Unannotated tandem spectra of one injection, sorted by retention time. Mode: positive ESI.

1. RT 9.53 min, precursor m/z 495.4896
125.016 19
158.960 49
210.187 26
235.126 20
241.010 20
242.253 19
301.923 19
313.197 19
361.076 22
433.294 26
477.476 100
478.464 33
479.466 26
493.294 39

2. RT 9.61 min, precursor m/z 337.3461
95.089 50
100.083 52
109.099 92
111.115 48
123.037 51
131.081 42
135.118 79
137.088 44
137.126 100
140.146 53
165.051 42
199.146 49
203.027 51
335.212 42

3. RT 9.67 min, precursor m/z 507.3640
169.053 18
235.126 19
267.112 17
284.294 19
290.276 16
303.229 16
338.188 17
393.218 44
395.249 36
426.732 17
448.288 17
467.539 16
487.343 16
505.338 100

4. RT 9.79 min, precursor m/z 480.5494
93.070 3
137.093 2
153.084 3
181.156 3
220.145 3
242.280 3
256.303 3
270.311 3
277.182 2
416.370 3
437.331 3
464.207 3
478.535 12
480.549 100

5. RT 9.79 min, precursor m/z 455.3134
95.086 25
107.082 20
125.096 14
133.023 14
133.105 14
181.075 17
189.166 15
196.102 16
242.254 14
375.814 15
386.229 14
422.418 17
452.521 100
453.520 73

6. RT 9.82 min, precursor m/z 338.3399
127.110 68
135.011 80
135.090 80
137.177 100
142.118 68
167.056 63
180.177 65
193.087 68
220.174 66
267.091 78
273.152 72
275.281 92
282.283 65
324.896 60

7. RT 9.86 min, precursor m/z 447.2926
209.126 8
231.215 7
235.132 13
237.108 11
284.960 8
341.163 8
360.150 7
387.223 9
417.239 7
445.202 9
445.275 18
445.288 10
445.326 31
447.290 100

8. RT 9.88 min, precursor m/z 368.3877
104.920 39
111.091 31
112.109 31
121.062 30
130.127 39
137.061 36
144.134 51
155.076 42
158.151 40
161.096 30
173.169 54
231.096 31
247.129 33
368.387 100

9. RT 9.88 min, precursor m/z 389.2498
135.046 7
149.026 6
163.151 6
206.055 6
235.120 7
245.078 6
271.198 6
277.143 11
331.275 7
344.265 6
387.227 15
387.241 9
387.297 7
389.250 100

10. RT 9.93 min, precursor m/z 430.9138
119.084 18
149.026 25
158.964 100
226.951 19
247.126 20
319.238 21
321.204 19
328.771 24
362.234 20
413.264 20
415.286 21
429.226 25
429.308 34
429.319 39

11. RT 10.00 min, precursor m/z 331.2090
121.102 15
124.081 13
139.072 14
163.121 17
195.103 13
227.130 14
233.111 11
236.153 13
237.182 16
240.266 12
271.044 13
271.086 13
329.224 13
331.207 100

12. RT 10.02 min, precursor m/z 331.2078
91.052 13
111.042 11
123.046 11
127.074 15
136.005 11
197.112 12
236.058 11
263.131 16
273.164 12
312.145 10
327.042 12
328.916 10
329.195 13
331.207 100

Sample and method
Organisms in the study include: Acropora, Porites
Instrument: maXis
Sample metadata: extract: 70% methanol; setting: Millennium island; material: coral or algae tissue disc; transect sample: A; method: maXis qTOF positive mode
Data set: Southern Line Islands Coral Interactions metabolome
Accession: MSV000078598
